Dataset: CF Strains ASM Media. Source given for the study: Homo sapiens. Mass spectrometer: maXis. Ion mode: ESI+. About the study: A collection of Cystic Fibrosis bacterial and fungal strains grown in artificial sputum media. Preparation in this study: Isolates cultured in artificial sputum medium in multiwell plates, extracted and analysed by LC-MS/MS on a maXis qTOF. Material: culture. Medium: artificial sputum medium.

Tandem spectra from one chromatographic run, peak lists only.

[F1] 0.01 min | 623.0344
331.9563	12
351.9609	15
393.9726	29
415.9692	16
455.9885	24
475.9947	16
477.9901	48
540.0074	68
558.0175	32
623.0338	100

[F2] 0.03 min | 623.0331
290.9251	17
371.9689	21
415.9719	20
455.9883	23
475.9951	23
477.9889	55
540.0086	90
541.0125	20
558.0134	52
623.0318	100

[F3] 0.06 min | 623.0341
331.9586	17
353.9528	19
413.9804	19
415.9734	28
475.9953	22
477.9897	60
540.0076	100
541.0113	20
558.0201	44
623.0310	96

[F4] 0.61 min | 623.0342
290.9297	15
291.9415	14
331.9557	26
393.9743	47
415.9774	40
455.9924	14
477.9895	68
540.0078	93
558.0171	32
623.0365	100

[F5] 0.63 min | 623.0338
331.9566	15
393.9704	17
413.9772	25
455.9860	19
475.9956	15
477.9915	15
540.0105	66
541.0072	14
558.0176	32
623.0350	100

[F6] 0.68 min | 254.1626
84.0473	10
98.0618	27
99.0669	9
125.0723	41
136.0787	9
154.0780	11
167.1180	16
194.1230	11
195.1127	100
196.1152	11

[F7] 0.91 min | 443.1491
130.0507	5
169.1366	11
173.0934	4
189.0918	5
230.1145	5
233.0690	100
234.0726	23
244.1292	8
255.1023	4
272.1677	5

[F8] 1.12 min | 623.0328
413.9779	18
415.9787	14
416.9661	13
455.9917	14
457.9827	16
475.9941	21
477.9889	40
540.0054	87
558.0208	34
623.0334	100

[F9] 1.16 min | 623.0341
269.9457	10
274.9305	9
331.9586	18
414.9615	11
415.9784	10
455.9856	10
477.9917	45
540.0078	69
558.0153	30
623.0358	100

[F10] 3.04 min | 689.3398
242.1149	60
286.1416	67
294.7744	50
456.2112	100
466.6917	61
474.2147	72
487.0933	60
509.2537	51
546.7694	53
686.3740	57

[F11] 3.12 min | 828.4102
242.1512	20
276.1229	7
341.1483	11
341.2188	12
470.1830	7
471.1700	9
488.2000	100
489.2011	23
587.2665	13
828.4022	13

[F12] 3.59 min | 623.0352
125.9953	21
288.9340	15
331.9586	15
353.9826	15
393.9645	14
455.9889	25
477.9915	34
540.0090	100
558.0182	37
623.0314	64

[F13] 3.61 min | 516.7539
120.0822	100
223.1080	25
242.1503	91
273.1364	56
301.1299	98
341.1494	28
341.2174	25
400.2033	64
401.2030	31
470.1952	46

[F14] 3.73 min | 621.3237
120.0855	29
286.1432	22
320.1267	39
405.2130	30
413.9801	28
415.9697	25
477.9941	40
540.0095	100
558.0181	33
621.3325	23

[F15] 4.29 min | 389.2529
130.0867	15
143.0954	15
149.0269	36
162.8803	18
205.1343	17
286.9634	19
313.8512	15
368.2722	16
387.2350	24
389.2537	100

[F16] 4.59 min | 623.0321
331.9603	19
351.9616	19
393.9697	29
455.9942	17
475.9930	22
477.9938	37
540.0079	100
541.0164	23
558.0176	24
623.0339	93

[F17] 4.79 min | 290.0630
159.0669	30
172.0739	17
179.0627	36
207.0574	49
208.0548	18
237.0346	18
255.0442	17
270.1859	100
271.1902	15
273.0549	16

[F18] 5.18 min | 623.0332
289.9500	21
331.9560	28
393.9740	19
413.9757	33
475.9976	41
477.9909	49
540.0049	88
558.0178	49
621.0985	18
623.0342	100

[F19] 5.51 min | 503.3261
151.1139	12
159.0722	10
244.1720	100
245.1746	30
260.1659	83
261.1683	25
262.1675	11
345.9285	12
375.1328	11
378.8728	11

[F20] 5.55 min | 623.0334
331.9599	22
393.9686	26
415.9762	22
475.9921	20
477.9897	32
540.0080	84
558.0229	23
602.0200	19
621.4218	40
623.0314	100

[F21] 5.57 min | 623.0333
290.9299	15
411.9755	23
415.9756	19
475.9960	18
477.9944	36
540.0071	74
558.0139	43
559.0250	17
621.4179	100
623.0345	72

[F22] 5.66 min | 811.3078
184.0762	25
207.9945	15
372.9644	19
409.1646	14
410.1718	14
425.1371	100
426.1401	20
460.1963	19
497.2277	15
796.4724	15

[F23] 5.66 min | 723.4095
115.0431	7
226.0561	7
337.0974	8
397.1258	7
408.1264	7
409.1628	100
410.1672	35
411.1692	16
423.0507	7
651.0108	7

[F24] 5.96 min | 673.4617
202.1051	19
337.2354	18
341.1679	12
341.2075	70
342.2143	15
351.1549	10
359.2184	100
360.2214	35
361.1092	10
361.1508	10

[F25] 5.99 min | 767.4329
97.0708	15
209.0795	11
235.1996	13
267.1443	15
451.1031	13
453.1906	100
454.1480	14
470.2202	13
554.3376	14
660.4225	16

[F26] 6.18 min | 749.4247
110.1267	14
243.1399	15
248.1058	11
267.2643	11
403.7766	15
437.1937	100
438.1909	33
605.5640	20
618.9498	11
633.5748	12

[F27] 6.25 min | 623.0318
351.9580	19
393.9699	35
394.9669	20
455.9863	26
475.9988	27
477.9875	37
540.0078	73
558.0110	33
602.0298	19
623.0327	100

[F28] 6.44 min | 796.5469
87.0439	27
164.9340	28
176.1390	33
446.7264	28
480.4124	29
675.3449	29
679.9296	29
779.3026	29
794.3449	39
796.5402	100

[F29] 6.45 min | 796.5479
176.1337	39
233.1725	36
262.1733	35
288.1598	37
641.0359	32
693.0646	35
776.3251	34
781.0012	35
794.3561	43
796.5444	100

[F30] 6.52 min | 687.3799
144.0723	9
149.0318	10
222.1253	8
296.2169	10
335.1546	41
353.1661	24
354.1776	9
409.1931	100
410.1928	42
413.2663	18
